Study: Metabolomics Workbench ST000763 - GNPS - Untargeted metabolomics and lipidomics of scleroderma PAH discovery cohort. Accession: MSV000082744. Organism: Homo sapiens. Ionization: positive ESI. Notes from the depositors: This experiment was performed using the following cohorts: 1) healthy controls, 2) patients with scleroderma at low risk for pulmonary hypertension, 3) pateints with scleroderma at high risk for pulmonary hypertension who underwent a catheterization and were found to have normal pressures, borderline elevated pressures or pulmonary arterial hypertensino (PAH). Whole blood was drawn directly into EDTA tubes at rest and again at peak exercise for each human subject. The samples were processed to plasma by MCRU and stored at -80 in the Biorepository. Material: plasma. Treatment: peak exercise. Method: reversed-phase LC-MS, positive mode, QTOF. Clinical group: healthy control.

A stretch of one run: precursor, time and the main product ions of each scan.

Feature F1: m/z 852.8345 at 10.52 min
m/e | Int.
550.4914 | 6
551.5022 | 28
552.5068 | 63
553.5094 | 65
577.5189 | 31
578.5221 | 90
579.5246 | 100
607.5565 | 5

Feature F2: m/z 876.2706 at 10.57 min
m/e | Int.
575.5027 | 22
577.5176 | 100
579.5333 | 20
603.5335 | 77

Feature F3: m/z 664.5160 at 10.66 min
m/e | Int.
161.1330 | 4
229.1947 | 4
243.2064 | 5
367.3486 | 5
369.3520 | 100
377.2527 | 4
552.3440 | 7
577.4368 | 5
608.3845 | 11
629.5334 | 21
647.5501 | 5
647.5685 | 5

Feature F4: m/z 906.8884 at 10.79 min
m/e | Int.
577.5199 | 63
603.5364 | 18
604.5391 | 56
605.5443 | 77
606.5546 | 67
607.5608 | 100
608.5710 | 13
609.5729 | 14
632.5717 | 4
633.5815 | 53
889.8163 | 7

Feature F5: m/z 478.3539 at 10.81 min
m/e | Int.
88.0775 | 10
88.1135 | 100

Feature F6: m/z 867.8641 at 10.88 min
m/e | Int.
579.5366 | 55
580.5397 | 100

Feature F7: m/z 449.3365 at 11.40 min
m/e | Int.
59.0635 | 57
88.1132 | 3
350.3388 | 9
366.1898 | 3
366.2155 | 3
371.9731 | 3
379.9177 | 3
389.0002 | 4
405.0323 | 3
414.3027 | 3
449.3386 | 100

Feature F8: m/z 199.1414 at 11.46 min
m/e | Int.
57.9373 | 12
84.0827 | 10
97.9948 | 9
98.9760 | 94
100.0377 | 9
113.9847 | 9
116.9480 | 13
129.1028 | 9
139.9681 | 10
140.0746 | 9
157.0587 | 8
157.0975 | 20
157.1096 | 8
157.9745 | 54
158.0124 | 85
180.9787 | 20
181.1111 | 9
199.1452 | 100

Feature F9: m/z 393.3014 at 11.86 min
m/e | Int.
71.0871 | 3
100.1142 | 8
149.0233 | 65
150.0266 | 59
151.0286 | 32
167.0352 | 9
168.0383 | 7
169.0361 | 6
280.1522 | 3
281.1664 | 8
297.9200 | 4
310.1447 | 4
315.0110 | 3
315.9286 | 5
332.9562 | 6
333.0180 | 6
351.2000 | 3
393.2961 | 100

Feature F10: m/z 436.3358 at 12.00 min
m/e | Int.
88.1143 | 11
100.1138 | 7
102.1278 | 3
149.0234 | 48
167.0314 | 8
263.0538 | 5
271.9768 | 9
279.1575 | 7
348.0336 | 4
349.1897 | 3
353.1602 | 5
353.1905 | 7
353.2147 | 8
357.9368 | 3
376.0757 | 5
391.2847 | 44
419.3202 | 12
436.3414 | 100

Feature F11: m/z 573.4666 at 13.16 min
m/e | Int.
59.0634 | 25
261.1102 | 3
414.2690 | 1
415.2780 | 3
513.2023 | 1
573.4666 | 100

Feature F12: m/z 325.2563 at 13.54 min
m/e | Int.
84.0826 | 7
88.1132 | 100
100.1134 | 5
127.0866 | 9
181.0605 | 5
196.1441 | 6
208.1714 | 7
223.1068 | 19
224.1069 | 8
224.1382 | 7
224.1754 | 5
238.1553 | 28
242.1515 | 6
242.1865 | 11
264.9892 | 12
266.1873 | 7
283.1738 | 11
308.1632 | 5

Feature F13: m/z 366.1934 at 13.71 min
m/e | Int.
88.1135 | 34
201.0466 | 12
279.0936 | 100

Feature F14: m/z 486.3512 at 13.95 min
m/e | Int.
88.1138 | 34
100.1129 | 7
102.1299 | 1
269.1065 | 7
398.0674 | 2
399.2406 | 3
399.2560 | 2
442.0445 | 4
486.3557 | 100

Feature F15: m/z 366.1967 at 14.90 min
m/e | Int.
88.1132 | 40
201.0455 | 11
279.0933 | 100
366.2003 | 34

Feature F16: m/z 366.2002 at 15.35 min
m/e | Int.
88.1134 | 41
201.0463 | 11
279.0941 | 100
366.2009 | 31

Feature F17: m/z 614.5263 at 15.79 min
m/e | Int.
83.0875 | 2
100.1132 | 23
252.9838 | 1
266.9992 | 1
281.0146 | 4
295.0285 | 2
309.0467 | 1
549.3282 | 1
563.3435 | 5
579.3754 | 7
597.3793 | 2
597.4549 | 1
614.5173 | 100

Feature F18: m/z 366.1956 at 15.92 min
m/e | Int.
88.1131 | 40
201.0448 | 13
223.1114 | 5
240.1377 | 4
279.0952 | 100
282.1798 | 4
366.2002 | 36

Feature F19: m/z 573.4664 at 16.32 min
m/e | Int.
59.0636 | 21
253.9866 | 1
261.1088 | 2
335.1274 | 1
415.2742 | 1
455.2265 | 1
490.2837 | 1
513.1837 | 2
513.2390 | 1
573.4666 | 100

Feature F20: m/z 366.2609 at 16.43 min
m/e | Int.
88.1131 | 50
201.0462 | 10
223.1071 | 5
279.0933 | 100
366.2588 | 20

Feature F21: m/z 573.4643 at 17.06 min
m/e | Int.
59.0633 | 25
415.2648 | 1
513.1844 | 1
538.3299 | 1
573.4661 | 100

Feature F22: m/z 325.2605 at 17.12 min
m/e | Int.
84.0839 | 10
88.1134 | 100
181.0603 | 9
198.1240 | 8
220.9683 | 11
221.0056 | 9
222.9716 | 9
223.1089 | 29
224.1138 | 22
238.1556 | 31
242.1509 | 9
242.1893 | 16
264.9673 | 8
264.9887 | 19
266.1788 | 11
283.1726 | 13
308.1666 | 9
325.2614 | 82

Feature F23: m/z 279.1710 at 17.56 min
m/e | Int.
88.1133 | 8
98.9763 | 100
149.0234 | 64
158.0126 | 5
158.9967 | 52
159.0329 | 68
201.0463 | 36
205.0865 | 7
219.0542 | 25
219.0905 | 18

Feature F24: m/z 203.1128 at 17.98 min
m/e | Int.
82.9990 | 80
101.0091 | 70
101.9522 | 5
102.9694 | 5
143.0191 | 19
143.0553 | 100
173.1132 | 4
185.0834 | 12
203.1146 | 31

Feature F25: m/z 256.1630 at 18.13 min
m/e | Int.
84.0837 | 16
85.0406 | 13
89.0641 | 6
105.0348 | 26
113.9523 | 4
127.0862 | 45
154.9796 | 12
155.0064 | 6
155.0420 | 5
155.0836 | 4
163.0750 | 63
169.0954 | 4
173.1277 | 12
177.1147 | 5
196.9368 | 6
197.0894 | 8
214.1551 | 26
239.1434 | 100

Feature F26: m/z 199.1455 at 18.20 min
m/e | Int.
54.9896 | 11
54.9955 | 6
57.9401 | 7
97.9958 | 7
98.9759 | 100
99.0143 | 5
100.1116 | 9
113.9856 | 8
114.0297 | 7
116.9475 | 19
126.9666 | 10
138.9651 | 20
140.0014 | 15
141.1113 | 7
157.0937 | 31
157.9744 | 57
158.0125 | 54
199.1458 | 78

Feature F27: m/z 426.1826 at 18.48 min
m/e | Int.
83.0880 | 10
100.1127 | 100
220.9047 | 8
262.9463 | 4
303.9323 | 11
336.8651 | 6
343.1606 | 12
426.1859 | 52
